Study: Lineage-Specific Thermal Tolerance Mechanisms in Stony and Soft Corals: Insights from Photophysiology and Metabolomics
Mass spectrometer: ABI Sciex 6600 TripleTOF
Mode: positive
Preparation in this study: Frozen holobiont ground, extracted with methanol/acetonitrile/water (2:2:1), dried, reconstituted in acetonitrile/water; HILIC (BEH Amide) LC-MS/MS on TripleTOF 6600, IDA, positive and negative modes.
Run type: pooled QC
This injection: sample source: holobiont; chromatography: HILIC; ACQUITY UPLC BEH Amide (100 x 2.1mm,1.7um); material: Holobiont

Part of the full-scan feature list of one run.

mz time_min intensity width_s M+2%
330.171 4.90 2.4e7 5 -
174.112 4.91 6.2e7 9 -
341.168 4.93 2.2e8 11 -
332.229 4.96 3.4e7 5 -
114.091 4.99 2.0e7 10 -
229.155 4.99 2.0e7 4 -
173.140 5.00 1.8e8 5 -
157.097 5.00 4.1e7 3 -
198.053 5.01 2.9e7 13 8
146.081 5.02 6.8e8 9 1
100.076 5.02 7.3e7 8 -
147.085 5.02 4.5e7 8 -
82.065 5.02 2.8e7 5 -
172.097 5.02 1.8e7 3 -
241.155 5.03 8.1e7 5 -
162.112 5.03 5.4e7 3 -
88.076 5.03 2.2e7 8 -
540.219 5.04 6.9e7 3 -
665.267 5.04 6.1e7 3 -
383.145 5.04 5.9e7 3 -
415.171 5.04 5.6e7 3 -
397.161 5.04 4.5e7 3 -
679.282 5.04 3.4e7 3 -
554.235 5.04 3.1e7 4 -
158.118 5.04 2.7e7 3 -
144.102 5.04 2.1e7 11 -
508.193 5.04 1.9e7 3 -
204.123 5.05 4.1e8 4 1
197.165 5.06 1.6e7 4 -
243.170 5.07 9.5e8 4 1
82.065 5.09 1.9e7 6 -
176.128 5.10 5.0e7 4 -
303.155 5.10 3.8e7 3 -
160.107 5.12 1.5e8 4 -
289.176 5.14 2.4e7 3 -
174.124 5.17 5.8e9 4 -
175.121 5.17 6.0e7 4 -
104.107 5.19 9.2e7 8 -
217.155 5.22 4.7e7 4 -
174.113 5.23 1.2e8 3 -
162.076 5.24 7.2e8 7 1
143.082 5.26 1.9e7 6 -
239.139 5.27 3.2e7 4 -
162.112 5.30 1.9e9 3 1
185.092 5.30 1.4e9 4 -
248.149 5.30 2.9e7 4 -
144.102 5.31 4.7e7 4 -
458.198 5.34 3.2e7 4 19
146.081 5.35 1.7e9 9 1
100.076 5.35 3.2e8 7 -
277.089 5.35 2.9e8 5 2
82.065 5.35 1.1e8 7 -
128.071 5.35 7.6e7 9 -
228.171 5.35 6.4e7 5 -
335.106 5.35 3.6e7 4 15
313.124 5.35 3.4e7 4 15
293.063 5.35 3.1e7 5 7
182.079 5.35 2.8e7 5 -
201.160 5.35 2.3e7 5 -
156.102 5.35 1.9e7 5 -
184.058 5.36 2.6e7 12 -
258.131 5.41 4.9e7 3 -
200.103 5.41 4.9e7 5 -
236.149 5.42 3.4e8 4 1
214.130 5.43 2.7e7 5 4
275.160 5.49 5.6e7 3 -
176.128 5.50 2.5e9 4 -
146.118 5.50 5.5e7 4 -
228.171 5.52 1.8e8 4 1
160.108 5.52 3.2e7 4 -
159.076 5.54 3.1e7 5 -
187.108 5.56 5.4e7 5 2
303.155 5.60 1.7e9 4 2
156.102 5.61 1.2e8 4 -
204.134 5.61 2.8e7 28 -
192.123 5.65 2.1e8 4 1
218.150 5.65 2.6e7 3 -
200.032 5.65 1.8e7 12 -
256.106 5.65 1.8e7 3 -
203.139 5.66 5.3e7 3 -
155.082 5.67 5.6e7 4 -
176.875 5.68 4.8e7 8 21
132.077 5.70 1.1e8 3 -
144.102 5.70 3.2e7 2 -
232.110 5.70 1.7e7 5 33
198.149 5.71 6.4e7 5 -
166.086 5.74 1.9e9 4 -
144.102 5.74 1.2e8 3 -
100.076 5.75 2.0e7 3 -
158.118 5.76 9.8e7 3 -
146.118 5.76 3.6e7 3 -
159.076 5.77 2.4e7 3 -
176.128 5.79 2.4e8 4 -
132.102 5.80 2.4e9 4 -
174.112 5.82 3.1e7 5 -
162.112 5.83 3.1e9 4 1
103.039 5.83 5.0e7 4 -
152.071 5.85 2.0e8 4 -
188.092 5.85 2.2e7 3 -
146.092 5.86 2.3e7 3 -
233.149 5.86 1.7e7 3 -
245.113 5.89 7.0e9 5 1
230.090 5.89 5.0e7 5 -
186.100 5.89 4.5e7 4 -
144.102 5.89 3.5e7 5 -
283.069 5.89 2.8e7 4 -
347.145 5.92 1.9e8 3 2
329.057 5.96 2.6e7 9 2
289.139 5.97 2.0e8 4 2
100.076 5.98 2.1e7 3 -
180.102 5.99 4.1e8 5 -
162.076 5.99 1.5e8 11 1
146.081 6.00 7.4e7 10 -
192.123 6.06 5.9e8 16 1
160.097 6.06 2.9e8 17 -
148.043 6.07 2.1e7 3 -
202.107 6.09 3.0e9 3 1
190.107 6.09 3.5e7 3 -
224.089 6.10 2.6e7 3 -
236.149 6.11 4.3e8 3 1
104.992 6.11 2.0e7 2 -
274.910 6.15 9.0e7 7 -
340.882 6.15 5.9e7 8 -
552.811 6.17 3.7e7 7 3
764.739 6.17 2.8e7 7 -
592.803 6.17 2.5e7 7 23
422.885 6.18 4.6e7 7 2
528.850 6.18 2.6e7 7 3
568.842 6.18 1.8e7 7 6
954.685 6.18 1.7e7 7 6
146.118 6.19 1.2e9 5 -
128.954 6.19 4.5e8 7 1
268.998 6.19 2.3e8 5 1
104.992 6.19 1.6e8 6 -
292.960 6.19 1.3e8 5 1
186.995 6.19 1.2e8 5 1
316.921 6.19 9.6e7 6 2
226.988 6.19 8.7e7 6 1
250.949 6.19 7.7e7 6 1
398.924 6.19 6.3e7 5 2
356.913 6.19 5.3e7 7 2
332.952 6.19 5.2e7 6 2
480.927 6.19 4.4e7 5 3
374.963 6.19 4.2e7 5 3
438.916 6.19 3.9e7 6 -
504.888 6.19 3.2e7 6 3
562.930 6.19 3.2e7 5 -
520.920 6.19 2.9e7 5 4
456.966 6.19 2.8e7 4 3
586.891 6.19 2.8e7 5 4
538.969 6.19 2.6e7 4 -
496.958 6.19 2.5e7 4 -
544.881 6.19 2.5e7 6 4
433.004 6.19 2.5e7 4 -
414.955 6.19 2.4e7 5 -
605.793 6.19 2.3e7 5 -
87.044 6.19 2.1e7 5 -
610.852 6.19 2.1e7 5 3
668.895 6.19 2.1e7 5 -
626.884 6.19 1.9e7 5 -
602.923 6.19 1.8e7 4 5
351.001 6.19 1.8e7 4 -
144.985 6.19 1.7e7 3 -
644.933 6.19 1.7e7 4 -
658.775 6.20 4.1e7 7 -
462.878 6.20 2.7e7 7 -
870.703 6.20 1.9e7 6 -
625.789 6.20 1.6e7 6 -
234.918 6.21 6.8e7 9 -
380.874 6.21 4.7e7 7 3
446.846 6.21 4.3e7 7 -
486.839 6.21 3.4e7 7 -
698.767 6.21 2.3e7 7 -
166.086 6.23 1.2e8 5 -
252.144 6.26 8.9e8 4 1
193.053 6.26 2.9e7 3 -
100.076 6.28 9.6e7 3 -
179.074 6.29 7.1e8 4 4
117.055 6.29 2.0e8 4 1
132.102 6.29 2.8e7 5 -
231.170 6.30 1.2e9 4 1
172.133 6.31 1.3e8 4 -
180.102 6.31 3.7e7 5 -
160.133 6.32 9.7e7 5 -
234.097 6.32 2.3e7 3 -
258.110 6.33 1.7e7 3 -
290.160 6.35 1.4e8 3 2
193.053 6.35 5.2e7 3 5
192.123 6.37 4.0e8 42 1
245.113 6.37 1.7e7 30 -
216.098 6.41 1.8e7 5 3
202.107 6.43 5.3e7 3 -
333.129 6.45 3.8e7 3 2
204.123 6.46 3.1e8 3 1
160.097 6.46 2.2e8 60 -
146.081 6.46 2.4e7 19 -
187.108 6.66 1.9e7 9 -
162.076 6.78 5.8e7 58 -
146.081 6.78 3.7e7 17 -
257.933 6.83 6.8e7 4 -
